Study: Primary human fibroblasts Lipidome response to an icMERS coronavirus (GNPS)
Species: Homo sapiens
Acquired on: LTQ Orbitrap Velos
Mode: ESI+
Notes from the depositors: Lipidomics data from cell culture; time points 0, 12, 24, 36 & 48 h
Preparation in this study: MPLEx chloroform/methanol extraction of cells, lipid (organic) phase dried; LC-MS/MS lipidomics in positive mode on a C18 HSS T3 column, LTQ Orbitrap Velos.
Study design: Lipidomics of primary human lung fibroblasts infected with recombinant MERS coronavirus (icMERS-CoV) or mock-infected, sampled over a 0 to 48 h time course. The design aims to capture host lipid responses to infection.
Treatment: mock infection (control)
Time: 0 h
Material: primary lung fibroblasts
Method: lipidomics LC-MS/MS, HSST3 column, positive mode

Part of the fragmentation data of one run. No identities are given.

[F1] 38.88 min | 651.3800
m/e	rel_int
651.3790	341
595.3161	939
539.2538	999
483.1915	73
184.0726	22

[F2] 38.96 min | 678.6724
m/e	rel_int
612.2104	29
578.9536	31
552.0258	26
446.8799	31
411.8787	28
384.8867	29
335.2595	29
312.3181	47
300.2810	26
300.2716	26
291.2305	249
247.2043	127
243.0394	28
191.2011	35
185.0755	72
184.0727	999
177.1112	50
173.0732	27
165.0905	88
147.0795	38
133.0854	321
131.0703	59
121.0645	59
111.0424	32
106.8747	45

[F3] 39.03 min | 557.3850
m/e	rel_int
501.6522	50
501.3960	90
501.3117	846
500.9071	56
481.1003	50
469.2437	50
459.2732	65
445.2476	999
389.1877	71
373.2020	55
363.1718	100
338.2235	58
295.1442	129
255.8582	50
199.1678	66
195.0983	92
189.8098	45
149.0592	61
133.0851	143
123.0798	70
109.1009	104
97.0829	54

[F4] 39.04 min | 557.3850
m/e	rel_int
549.5557	37
548.9422	82
548.1576	53
540.4645	426
539.4646	872
538.5500	59
525.4071	51
521.6115	84
515.4440	58
501.3997	999
499.3974	101
497.4420	149
495.7803	31
494.5766	32
485.4508	30
481.3319	45
475.4456	43
472.1581	42
469.3513	54
459.2977	34
457.2906	33
445.2894	105
440.4625	35
429.3870	33
427.2852	35
425.2496	33
419.2932	41
372.2423	58
371.3399	75
369.2170	51
353.1318	60
329.1142	30
313.2285	48
295.1343	34
271.1846	46
245.2485	30

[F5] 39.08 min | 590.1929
m/e	rel_int
590.1932	999
555.3049	34
496.9413	36
483.4294	43
318.6782	38
291.2305	321
264.2022	51
251.8960	34
250.9856	34
247.2038	121
209.1162	64
206.1237	38
177.1120	55
165.0906	127
133.0853	318
121.0643	52
116.1428	46

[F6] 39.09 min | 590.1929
m/e	rel_int
581.8485	45
573.4825	999
572.5320	412
571.5642	258
562.4966	41
558.6696	39
557.6005	30
555.5302	29
554.6824	30
553.7299	20
546.5834	27
545.7703	29
532.5722	35
531.6098	93
530.5704	56
529.4803	40
527.6177	25
518.6303	25
505.5587	53
504.7678	21
502.6101	22
499.4016	28
485.5305	23
481.6867	21
447.3901	29
417.4254	32
367.2808	24
335.3072	23
323.3092	29
177.1703	23

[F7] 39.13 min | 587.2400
m/e	rel_int
570.0918	999
568.8176	106
529.4919	23
526.4970	21
342.1047	96
341.1064	42
213.1269	26
212.1913	46

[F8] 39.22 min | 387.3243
m/e	rel_int
370.2779	35
369.3341	112
331.1520	130
269.3012	27
243.1770	42
219.0614	88
201.1156	999
173.0608	94

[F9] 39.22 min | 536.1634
m/e	rel_int
503.1069	30
415.0354	455
359.0275	149
355.0693	25
344.9755	200
341.0168	94
326.9647	57
299.0609	999
281.0504	639
239.0941	57
225.0423	41
223.0630	111
221.0838	117
167.0550	133
149.0445	525
147.0652	47

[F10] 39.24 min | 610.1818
m/e	rel_int
418.9942	159
415.0359	79
400.9835	250
359.0278	23
355.0691	999
344.9755	148
339.0380	25
326.9652	33
299.0609	424
285.0089	905
281.0504	297
268.9777	39
266.9982	148
239.0943	309
225.0421	65
221.0838	532
167.0550	112
149.0445	452
147.0653	29

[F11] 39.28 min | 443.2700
m/e	rel_int
426.3787	47
425.4644	88
388.3849	37
387.2426	999
385.3188	27
383.2751	22
331.1755	25

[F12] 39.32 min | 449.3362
m/e	rel_int
433.1450	63
432.3850	111
431.3895	999
421.4680	21
419.4743	42
417.4317	33
413.4097	89
404.9064	26
403.3915	57
393.3036	56
391.3971	54
389.4090	44
375.3615	32
373.3663	28
319.3372	20
309.2130	33
207.2165	23
183.1499	118
179.2054	20
165.1192	140
151.1961	25
147.0647	35
133.1311	25
123.0793	72

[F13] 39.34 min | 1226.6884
m/e	rel_int
1208.7610	433
1197.4882	243
1196.7622	200
1190.6333	340
1184.5782	112
1183.1836	147
1167.9841	184
1167.2004	188
1139.7601	275
1134.6217	110
1125.5767	188
1114.8293	285
1080.9421	68
1076.7412	67
1052.5775	77
1044.4368	229
1016.7046	596
976.9052	121
930.9011	180
912.6997	185
909.6343	999
901.5754	80
882.5220	146
862.5194	174
846.3193	157
839.4142	73
822.3340	65
773.7318	168
635.2896	127
625.4648	403
569.1820	94
549.5601	65
529.3127	124
517.0765	172
351.3611	62
287.0179	75

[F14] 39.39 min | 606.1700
m/e	rel_int
598.0114	68
589.5340	112
588.5171	999
587.5316	439
574.5103	46
573.6393	58
571.4724	62
570.5667	69
561.7076	49
560.5810	89
550.4301	109
549.3988	84
548.5223	197
547.5706	113
546.5552	115
545.6406	83
544.6552	119
541.1784	58
532.4965	65
531.2186	132
521.2068	108
518.4645	59
517.5527	96
514.5444	46
506.7708	52
494.2896	78
478.4730	49
467.7887	55
433.4419	68
341.4106	49
321.2874	91
266.3096	91
265.2965	440
249.2619	62
247.2159	134
227.2215	50

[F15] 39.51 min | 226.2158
m/e	rel_int
209.1915	216
208.2242	260
193.1898	37
191.1873	34
190.2178	54
184.1732	66
180.2185	36
168.1362	99
167.1544	999
166.1513	610
150.1460	311
141.1122	124
140.1134	21
137.9649	23
127.8511	27
126.1393	31
100.1337	237
86.0983	357

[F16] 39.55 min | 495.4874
m/e	rel_int
478.4766	399
477.4272	999
476.4252	44
463.7194	81
461.9354	30
459.3695	108
453.3925	58
451.4072	101
449.4623	96
441.2609	36
440.2988	49
439.3559	258
438.2814	42
437.4207	211
436.3617	111
435.3516	251
432.5215	71
431.4517	32
424.2253	29
421.4227	64
419.4169	64
413.3777	33
411.2444	30
407.4153	92
393.3384	36
379.3596	58
369.4194	28
349.3395	37
323.3342	61
321.2724	37
295.3362	34
283.2921	37
264.1245	28
227.2175	43
223.2297	31
183.0698	33

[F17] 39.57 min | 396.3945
m/e	rel_int
379.2795	324
378.3645	999
369.4176	22
368.4238	175
364.4224	20
363.7032	25
361.3166	37
360.3076	120
354.3745	65
353.2385	38
352.4295	24
350.4124	83
349.2881	22
340.3250	105
338.2984	77
336.3436	155
335.2473	24
333.3692	24
327.3913	22
326.4011	37
311.1988	24
310.3835	43
309.2345	26
298.3077	96
294.3266	28
283.2657	45
282.2927	96
270.3169	20
267.2170	20
252.3004	23
242.2268	20
165.1528	21
122.9452	22

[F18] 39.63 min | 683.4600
m/e	rel_int
666.4655	920
665.5599	999
664.7657	245
651.5855	95
647.6066	139
639.4862	90
637.4805	142
626.5332	110
625.5480	239
624.6334	847
623.4025	478
609.5532	86
607.6771	103
596.4401	89
594.2989	85
585.6360	199
571.4941	128
563.7188	232
562.9993	134
553.5925	114
552.8004	722
549.7575	79
543.0959	145
502.7279	98
499.4719	73
497.4310	108
495.4851	162
463.0863	78
429.2464	650
427.3940	97
409.3151	74
379.2938	88
371.2313	96
355.2450	171
351.2336	93
341.1206	183

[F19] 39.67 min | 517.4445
m/e	rel_int
502.4863	137
500.5231	39
499.5309	107
461.3307	30
457.2495	21
445.4866	36
406.4756	35
405.3459	999
363.3503	165
251.1612	27

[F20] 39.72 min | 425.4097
m/e	rel_int
408.3672	289
407.3138	999
396.7759	51
393.4132	39
391.4269	36
389.4247	138
383.4166	59
382.3057	28
381.3588	26
379.3247	49
370.4476	31
369.2605	204
367.2555	91
366.4437	89
365.2449	174
363.2288	28
351.3014	48
337.3615	46
323.3083	31
310.9489	28
299.2310	26
297.2933	33
295.2401	74
281.1148	46
277.1907	27
267.1297	50
257.2153	38
253.1477	34
239.2608	24
237.1875	33
225.1278	38
215.2226	34
193.1643	27
155.0102	33
141.0602	42
123.0253	37

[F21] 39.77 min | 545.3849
m/e	rel_int
536.6910	31
528.4871	182
527.4774	999
526.5934	134
510.5430	40
509.5686	94
501.3945	112
500.3812	311
499.5055	107
489.4160	428
488.4307	87
487.4446	160
486.4991	62
485.4148	146
483.4838	38
471.4028	215
469.3000	34
460.2251	41
459.3621	38
457.3322	59
445.4237	34
443.5126	33
441.3961	41
435.4268	37
433.4381	40
432.5075	54
429.3102	33
427.3182	31
419.4431	49
415.3105	77
413.3685	91
377.3619	32
357.2798	34
296.2825	37
233.0053	44
209.1279	34

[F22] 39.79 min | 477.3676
m/e	rel_int
461.3398	22
460.3986	276
459.3969	999
445.4133	36
441.4016	120
435.4424	36
433.3873	33
432.4596	30
431.4172	52
421.4835	57
419.2748	85
418.3493	34
417.3284	107
407.4690	31
406.4919	24
403.2996	39
401.3570	41
389.3907	51
383.2726	30
361.4211	30
357.2036	31
351.3305	49
347.1825	28
333.2181	25
331.3848	20
303.0563	24
295.2716	21
268.3175	23
209.1241	23
193.2182	25
169.0180	26
165.0846	26
151.1260	43
123.1460	23

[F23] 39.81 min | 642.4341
m/e	rel_int
625.4880	999
624.5974	107
607.5444	36
584.6078	25
519.4101	458
501.4430	171
413.3588	77

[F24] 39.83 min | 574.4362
m/e	rel_int
557.3932	628
556.4752	999
555.5879	481
542.5907	442
539.4167	250
538.4874	228
537.5912	163
531.3552	72
529.5280	99
528.6183	91
518.4410	184
517.3604	137
516.4954	221
515.5162	194
514.3783	159
512.4861	82
511.5556	126
498.4200	68
489.3704	98
487.4193	295
486.6773	143
483.5191	84
480.4971	122
462.3910	140
461.4305	128
444.3280	81
432.3948	64
420.3918	72
416.4573	67
415.4087	75
337.3588	110
319.3221	82
308.2855	221
284.3020	78
237.2434	74
161.1018	77

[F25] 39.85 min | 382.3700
m/e	rel_int
365.2680	38
364.3122	130
354.3869	999
323.3407	136

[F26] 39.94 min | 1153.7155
m/e	rel_int
1135.7102	666
1126.4972	576
1119.1476	258
1094.4882	446
1080.9192	427
1079.7590	536
1068.7744	984
1066.7412	537
1065.8506	526
1062.4357	385
1052.6484	465
1051.6820	231
1038.3541	377
1007.8284	446
971.5679	315
967.2826	311
957.1826	270
928.5566	545
926.9761	579
911.8281	234
846.6265	999
844.8004	906
841.5442	519
818.4762	348
797.6008	711
756.5999	521
738.5402	872
689.6474	267
672.7105	378
648.1742	468
593.2338	322
583.6166	320
559.1964	446
552.1921	229
521.0905	371
504.2296	313

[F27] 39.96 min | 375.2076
m/e	rel_int
375.2035	144
357.2829	101
319.1700	999
263.1708	41
189.1519	20
149.1125	32

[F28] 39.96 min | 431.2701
m/e	rel_int
431.2698	92
413.0752	22
375.2072	999
361.0245	35
343.0151	25
319.1448	225
311.2937	25
210.9495	57
208.9525	115
98.9840	457

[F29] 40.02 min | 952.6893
m/e	rel_int
935.7327	166
934.5999	48
515.4503	36
487.3876	35
286.9969	20
256.0212	23
255.1624	999
227.1325	692

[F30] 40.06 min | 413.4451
m/e	rel_int
395.4055	34
395.3293	57
366.3714	53
357.2390	24
355.3349	21
353.3652	29
352.3847	20
325.1616	23
324.3367	27
310.3095	75
301.1400	999
299.3129	21
298.3112	54
294.3145	30
287.1999	24
245.1550	23
209.0783	27
189.0152	235
175.1118	29
171.0044	109
149.0585	23
137.1321	26
129.0543	42
123.1166	27
123.0416	20
111.1164	24
111.0434	50
109.1010	50
101.0601	26
97.1008	31
95.0853	34
